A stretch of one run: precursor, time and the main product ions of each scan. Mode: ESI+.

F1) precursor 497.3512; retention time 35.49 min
79.9623:35 117.0759:26 135.1241:35 162.0798:28 184.0769:26 184.1146:31 185.0980:26 189.1891:28 191.1332:30 191.1800:28 255.2353:27 285.2241:35 322.2526:26 325.2806:34 327.3001:52 337.2765:26 338.2632:31 358.1080:28 383.2800:26 413.0527:26 421.3135:27 441.3352:45 442.3190:28 443.3568:26 455.3119:56 457.3533:27 475.2838:30 476.3248:37 485.1840:30 485.8192:28 486.1349:31 486.8147:30 494.1822:34 495.2819:49 495.3281:45 497.3531:100

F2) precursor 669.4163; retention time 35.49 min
129.0840:15 133.0885:10 136.0734:13 138.0966:13 164.9300:12 168.1066:11 172.1108:16 195.1957:10 196.0606:11 209.7852:11 213.0320:10 221.1145:12 223.8074:15 239.2387:10 241.2019:13 259.1736:15 279.2408:10 292.1567:11 299.8436:13 303.7123:16 310.1920:12 319.1369:23 351.1395:10 357.2752:13 364.1462:10 373.2575:10 375.0330:10 477.2322:10 526.8176:13 527.2148:11 650.9750:12 666.4175:13 667.4085:11 667.4462:16 667.5663:12 669.4127:100

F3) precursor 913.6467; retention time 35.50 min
107.0894:9 149.0891:10 163.1549:9 201.1614:10 213.1713:9 311.2330:9 311.2796:15 355.2689:19 389.2161:9 393.1883:9 393.3199:11 394.3009:10 399.2519:9 403.2989:9 411.3257:29 412.3201:12 438.2593:10 439.3150:22 440.3260:12 441.3134:15 452.2646:10 455.3041:27 455.4884:16 456.3478:9 457.3301:100 458.3387:27 459.3416:14 462.6501:9 469.3611:14 470.3807:12 475.3098:12 479.3155:22 480.3171:14 539.8498:9 791.5320:9 911.6315:13

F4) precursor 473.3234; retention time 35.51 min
109.1258:24 133.1065:21 147.0778:23 149.1347:21 153.0871:22 159.1163:22 161.1303:23 162.1506:21 163.1558:22 173.1357:34 191.1047:36 195.1206:21 199.1508:22 207.1753:21 208.1352:22 215.1820:21 219.1466:21 231.1449:23 295.2303:23 309.2715:21 329.2939:23 357.2391:23 369.7109:23 393.3122:32 439.3281:32 441.2907:21 451.0812:26 455.3202:22 457.3289:64 458.3340:35 463.3302:26 463.8225:22 470.3539:27 471.2952:37 471.3445:30 473.3196:100

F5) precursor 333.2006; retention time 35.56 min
162.0900:74 175.0792:100 178.1710:35 201.1157:46 207.1612:63 224.0277:40 230.1554:91 237.0908:72 244.1329:91 244.1572:67 246.0904:65 247.0552:84 273.0887:61 282.1631:97 290.1618:56 305.8161:11 311.1315:51 311.1665:79 314.2750:79 314.3243:33 318.2461:79 330.9091:61 331.1877:49 331.2279:61 333.2020:93

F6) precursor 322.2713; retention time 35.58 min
105.0741:29 107.0873:24 125.0117:18 137.0491:33 137.0958:21 143.9762:23 145.0997:20 160.1036:14 161.1292:27 161.1620:29 207.8513:12 216.8946:20 218.1674:21 245.0494:18 264.2075:19 285.2306:31 291.1920:27 293.1228:32 304.2217:16 307.2361:28 308.0801:18 320.1000:28 322.2675:100

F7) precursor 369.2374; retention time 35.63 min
109.1055:25 127.1130:21 136.0449:15 149.1304:18 159.1220:22 164.0762:15 164.1602:21 167.1083:14 172.9759:16 185.0878:21 189.1706:20 197.1235:15 213.1604:17 214.1515:16 219.0179:21 223.1423:17 243.2181:19 255.2203:14 262.2374:20 268.1143:19 279.2314:40 283.1233:13 284.2352:16 298.2525:17 306.2505:14 314.0644:13 336.1903:21 347.0354:15 349.2578:14 352.2780:23 353.2592:40 355.2542:52 367.1703:13 367.2461:47 367.2915:15 369.2419:100

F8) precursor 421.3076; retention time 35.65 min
105.0703:57 159.1192:37 184.0664:44 187.1498:43 189.1238:39 191.1556:34 195.1071:44 199.1384:33 205.1999:33 228.8513:45 230.0501:38 233.1882:33 240.9170:37 242.1297:35 247.1712:40 267.2098:42 272.2320:41 285.9067:41 295.0703:36 307.2438:36 314.2048:43 325.2585:69 335.2025:33 343.2575:100 360.0114:34 360.8570:33 362.2408:39 372.4005:34 382.3197:37 388.2170:41 404.2385:36 405.3507:34 407.3348:39 419.2118:68 419.2724:55 419.2887:57

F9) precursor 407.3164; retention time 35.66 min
95.0967:41 114.0578:36 123.0438:41 123.1117:43 134.1184:57 136.0574:53 149.0743:43 150.0640:47 151.1475:40 157.0018:36 164.0785:37 191.1748:43 197.2070:35 205.1544:42 217.1907:45 247.1118:40 256.2151:52 264.2631:42 275.2159:44 307.1323:51 324.1297:37 355.3369:36 355.6556:40 359.0198:38 363.8699:39 367.2155:36 373.2682:39 386.1863:39 387.2206:47 387.2474:37 389.3017:100 400.1908:55 405.1382:37 405.2106:63 405.2728:40 405.3026:66

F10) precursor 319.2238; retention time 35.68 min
123.0519:45 131.0820:34 135.0663:46 161.1322:47 169.0825:43 173.1479:52 175.1475:38 187.0292:60 200.1185:41 220.0070:21 233.1483:57 243.0025:41 248.0625:56 249.0688:55 263.0841:100 263.1067:35 266.2218:37 275.2451:43 279.1050:43 283.2294:52 285.0360:28 291.0904:34 299.2344:35 302.1315:42 303.1546:33 303.2550:36 317.2286:33 317.2534:40 319.2249:34

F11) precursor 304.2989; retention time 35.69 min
46.9210:35 68.8849:28 91.0552:39 119.0832:38 137.1356:29 145.0951:70 153.0921:29 163.1499:34 181.1266:24 196.0384:27 209.0228:26 212.2324:68 218.1500:32 218.1706:26 252.1790:37 253.2538:27 256.0334:29 257.2151:27 259.1930:34 261.1651:31 261.1756:28 261.1823:35 263.1100:29 263.1810:34 264.0203:24 281.1552:32 282.1797:37 283.1693:37 283.1955:30 286.9933:30 287.2494:37 290.1821:25 291.1041:30 302.2518:30 302.6807:32 304.3016:100

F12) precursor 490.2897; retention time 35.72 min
107.9657:19 133.0885:27 159.1114:18 161.0915:18 184.1119:18 191.1113:30 200.1523:23 202.1207:22 209.1262:19 215.1238:22 216.1808:24 235.1566:23 239.0819:17 251.1632:18 265.1911:19 283.1558:17 308.1257:30 327.2909:19 328.2829:22 356.2461:22 356.2816:17 359.2641:20 372.8490:21 379.1066:17 401.2823:18 403.2709:19 413.3154:21 445.2802:19 447.2506:47 468.4764:24 471.2393:20 487.3465:17 488.3109:41 488.3489:17 488.3883:28 490.2919:100

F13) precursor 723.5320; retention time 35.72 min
133.0852:49 147.1043:38 159.1197:42 161.1268:34 163.1447:33 171.8917:33 175.1422:34 191.7881:35 215.1850:34 237.1550:37 259.1897:39 275.1857:37 278.1956:33 297.2473:40 313.2006:35 331.0633:40 333.2646:100 335.9522:39 349.2343:50 355.2603:72 356.2702:54 384.3435:37 392.2662:34 395.7711:37 406.7403:50 452.5438:35 523.9963:38 531.3365:49 569.4719:46 635.5582:35 652.4928:37 669.4998:57 687.5152:47 720.4071:35 721.4050:41 723.5281:62

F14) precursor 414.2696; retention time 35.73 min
95.0871:52 135.0340:54 145.0639:49 155.0047:67 157.1036:49 161.1394:69 165.1701:48 175.1580:49 178.0595:71 189.0907:57 199.1507:48 201.1297:46 210.1108:70 228.9773:60 241.2081:55 242.1385:49 243.1204:54 265.1523:60 271.1948:62 277.1419:58 279.2080:51 279.2379:48 314.0880:48 338.0694:50 349.0820:54 359.1849:48 371.3320:50 381.3088:100 395.3031:60 395.3480:55 399.3287:90 399.3870:48 402.2892:60 411.0869:51 411.2563:86 414.2688:86

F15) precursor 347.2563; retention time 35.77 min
113.8774:61 114.9856:57 116.0392:92 123.0433:100 149.0597:76 153.0972:92 200.9693:67 214.1745:65 216.2602:22 231.1613:80 241.1653:65 255.1659:51 266.9886:10 272.1992:25 273.1515:86 279.0890:65 284.1543:27 284.7077:25 300.2816:67 301.3127:61 305.2256:76 307.1149:43 310.3117:51 313.2187:73 328.0114:27 328.9159:41 333.1705:71 335.0641:57 344.3139:55 345.0707:78 345.2000:57 345.2461:73

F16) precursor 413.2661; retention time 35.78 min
93.8927:16 95.0834:16 107.0816:15 133.1000:16 135.1194:16 136.0920:19 147.1232:26 149.1371:18 161.0839:18 165.0832:17 169.0928:16 174.1541:22 179.1437:15 191.1057:18 213.0784:16 214.1013:16 215.1850:20 242.1509:19 243.1993:15 251.1096:16 253.1999:18 256.1128:19 279.2180:15 280.1291:17 303.1443:17 317.1967:17 347.2083:16 354.2501:16 393.3972:17 394.2112:20 397.1489:17 397.3102:20 410.7753:24 411.2536:33 411.3631:20 413.2661:100

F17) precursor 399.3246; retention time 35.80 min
105.0701:41 119.0810:49 121.1010:47 143.0900:53 144.1362:55 147.1188:43 158.1047:46 163.0711:42 165.1522:41 177.1690:90 178.1736:43 189.1125:43 217.1979:45 223.2128:56 224.1972:40 231.1820:49 239.1588:42 241.1957:40 249.1833:45 255.2194:51 258.1215:53 263.2066:54 272.2512:54 289.2140:42 303.2219:50 317.2605:41 337.3130:47 341.2971:56 353.1656:47 355.1901:46 359.2908:56 372.2425:49 384.3434:53 397.2354:84 397.2617:78 399.3279:100

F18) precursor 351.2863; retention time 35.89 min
95.0852:11 99.1036:9 104.1284:8 114.0723:10 123.0857:8 126.9824:9 133.0723:12 156.0982:12 173.1242:14 174.1322:9 184.0739:11 201.1279:8 225.1626:9 235.8336:6 243.1231:6 264.2655:7 271.0654:12 275.2381:11 276.1229:8 276.9463:14 281.2481:11 297.2561:10 313.3028:16 314.2849:8 317.1680:9 319.2430:8 331.3000:10 337.1994:8 343.3247:18 349.1908:9 349.2361:14 349.2649:14 349.3491:12 351.2827:100

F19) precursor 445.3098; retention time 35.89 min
137.8465:54 149.1321:42 151.0810:48 163.1475:59 164.9374:40 165.0932:44 166.0937:50 171.1155:58 174.0936:49 185.1438:49 189.1676:43 190.1693:50 193.0760:45 201.1350:42 213.1677:46 231.1515:55 235.1532:52 244.1380:44 245.1862:52 247.1767:47 265.1875:41 289.2474:45 338.2810:48 362.2131:42 413.3391:43 416.9814:47 425.3347:63 426.3498:63 427.3175:63 429.3134:43 433.7414:41 443.2494:63 443.3039:57 443.3493:60 443.3813:43 445.3107:100

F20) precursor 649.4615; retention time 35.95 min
95.0854:18 145.0975:18 153.0577:22 160.1239:20 171.1054:25 195.0625:15 207.0038:16 209.1320:20 215.1472:16 224.1349:21 241.2236:20 251.1760:18 317.1970:16 318.2110:16 320.3104:31 335.1584:21 335.2224:34 343.2222:17 351.1482:20 351.2478:18 352.1950:16 380.1141:15 396.2303:19 437.2578:16 457.3195:15 462.5653:16 472.3798:21 479.2720:18 497.8404:16 589.8031:16 609.8864:15 616.7214:20 623.8875:16 647.4341:38 647.5026:19 649.4655:100

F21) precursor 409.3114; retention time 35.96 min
107.0858:47 121.1011:37 124.0532:40 125.0985:41 137.1310:73 138.9884:44 143.1092:43 145.1119:38 146.0332:41 158.1048:38 173.0957:44 173.1324:37 177.1030:51 183.1043:38 184.0770:37 185.1304:45 219.1321:42 219.1733:38 229.1851:51 236.0143:40 269.1043:40 290.2397:40 298.0903:40 370.2812:43 373.3122:100 375.0332:40 376.2318:39 376.3128:39 391.3227:54 392.3342:58 393.2520:42 393.3459:44 406.1713:38 406.2715:43 407.1417:52 407.2401:98

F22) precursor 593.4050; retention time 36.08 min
105.0232:28 109.0635:24 137.1075:25 142.0903:25 149.0472:24 193.1314:31 202.0386:28 227.1783:23 228.1384:22 233.1087:23 262.2589:25 267.1277:30 268.1914:30 276.2421:28 295.2265:21 312.2791:26 317.2141:23 324.1721:22 339.2512:24 425.1790:24 457.3573:23 483.2672:27 519.3273:24 529.2316:25 531.7717:29 537.3206:24 562.3666:28 575.3898:22 577.2658:28 590.3530:32 590.4448:22 590.5383:26 591.3293:28 591.3831:49 591.8797:30 593.4031:100

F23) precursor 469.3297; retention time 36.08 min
109.1030:36 121.0987:82 135.1217:39 145.0974:42 145.8336:45 146.1075:39 158.9558:42 161.1306:51 173.1322:38 175.0947:56 181.1586:48 197.0976:35 199.1239:44 201.1606:37 254.1404:37 273.1771:36 287.0469:39 300.2912:37 301.2636:37 303.2272:36 310.0973:52 313.2743:40 321.2038:40 327.2260:44 329.2867:40 348.2390:38 369.2331:38 380.2648:40 394.2336:39 408.2654:38 438.3219:40 453.3098:52 456.2693:40 466.3782:41 467.3033:94 469.3242:100

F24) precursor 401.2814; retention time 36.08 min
47.9963:57 108.0752:61 109.0967:64 119.0311:69 119.0831:61 135.1171:64 136.0613:51 149.1346:73 153.1412:61 175.8903:78 191.1056:57 196.0744:78 203.1764:57 221.1764:58 222.1478:61 243.1543:70 273.1015:66 292.2959:61 297.2220:63 335.1507:64 353.1879:52 356.2926:64 363.2473:55 365.0573:51 372.1810:63 383.3187:51 385.3140:78 386.2089:60 386.3183:60 395.2568:55 398.3177:54 398.7274:72 398.8068:100 399.1851:73 399.2464:98 399.3828:73

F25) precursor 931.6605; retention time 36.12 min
189.1598:33 229.1937:19 235.2783:22 252.1534:20 325.2469:22 349.1745:19 372.1540:22 390.2834:22 393.3009:22 393.3868:25 411.3224:23 415.3306:22 438.2797:23 439.3204:46 440.3316:22 453.3018:35 453.3389:30 455.3054:20 456.3541:23 457.1573:20 457.3249:81 458.3300:45 459.2173:19 461.2553:19 471.3103:28 473.3015:36 475.3484:23 477.3002:49 479.3126:100 479.4279:20 480.3133:44 519.3376:26 557.7783:22 695.8396:20 913.6383:20 929.4612:19

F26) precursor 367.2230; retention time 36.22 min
135.1126:39 145.0951:61 168.0629:58 169.0076:51 182.9698:35 198.0845:52 211.1989:42 212.1015:39 241.8603:58 247.1678:31 254.0551:50 276.2094:43 278.1559:29 278.2455:60 285.3586:56 291.2704:40 298.8048:23 303.0094:62 303.3072:42 319.2708:100 329.1211:56 329.1644:35 329.2022:52 333.2645:45 334.7762:30 347.2621:46 349.2122:40 353.8014:63 355.2653:35 356.1166:48 364.1844:36 365.2104:38 365.2655:46 365.3313:61 367.2237:37

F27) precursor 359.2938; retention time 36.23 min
48.9503:29 95.0991:22 105.0662:24 107.0844:28 121.1088:23 123.1073:26 133.0979:23 135.0827:38 135.1151:35 136.1224:31 147.1135:26 151.1080:25 163.0511:26 163.1466:52 164.1523:27 165.1653:27 167.1080:30 195.1682:22 227.1849:22 229.1944:28 250.1908:22 253.1371:27 253.2035:26 261.1755:23 263.2033:38 291.2301:34 293.1403:28 301.1609:26 303.2556:25 313.1519:22 323.2701:21 341.2801:22 342.2964:24 355.3145:23 357.2603:23 359.2973:100

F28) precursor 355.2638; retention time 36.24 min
109.1074:94 117.0696:55 129.0752:73 131.0937:60 147.1167:73 148.0878:71 149.1301:61 152.8341:66 153.1120:69 163.1526:65 167.1260:63 179.0412:73 180.0367:60 197.0730:53 204.1048:53 207.1271:66 214.1599:66 214.9958:60 219.2030:58 244.1699:79 287.1992:66 299.0879:81 299.1180:86 300.0852:56 302.8229:63 304.0179:86 306.7735:56 312.2236:58 313.2117:55 313.3348:55 331.3046:81 332.3044:61 335.2649:71 336.2919:52 337.3319:55 355.2607:100

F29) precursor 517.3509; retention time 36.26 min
117.0287:32 120.0553:30 122.1472:30 129.1498:41 142.0812:39 147.1214:34 210.1053:40 218.0798:31 224.1708:31 228.1419:32 232.1691:31 246.0969:35 315.1872:42 330.3526:35 340.1718:37 370.2815:33 385.3622:31 392.3416:40 393.3663:32 400.8274:31 403.2954:36 446.4149:36 447.1714:34 460.2971:39 471.2788:31 479.3196:86 480.3221:35 484.4798:39 503.5182:39 514.3408:36 514.4167:34 515.2393:39 515.2739:76 515.3390:100 515.3987:36 517.3484:48

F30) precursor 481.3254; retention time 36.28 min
95.0816:30 100.9694:27 125.1342:32 131.0838:28 137.1404:35 149.1300:27 163.1113:28 165.0911:26 174.1360:37 177.1693:37 185.1274:33 201.0651:35 217.1235:42 226.1041:28 252.0403:34 299.2496:37 303.1897:33 314.1447:31 330.0526:29 343.2335:29 344.7308:28 375.7693:33 419.2269:27 423.0545:28 438.8137:29 443.3447:32 446.3806:27 456.2910:34 463.3095:30 464.3802:28 465.2644:34 466.2531:33 478.3175:28 479.2675:38 479.3098:53 481.3266:100

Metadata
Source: Mus musculus
Mass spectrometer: maXis
Material: cecum
Title: Autism MIA mouse model 20140808
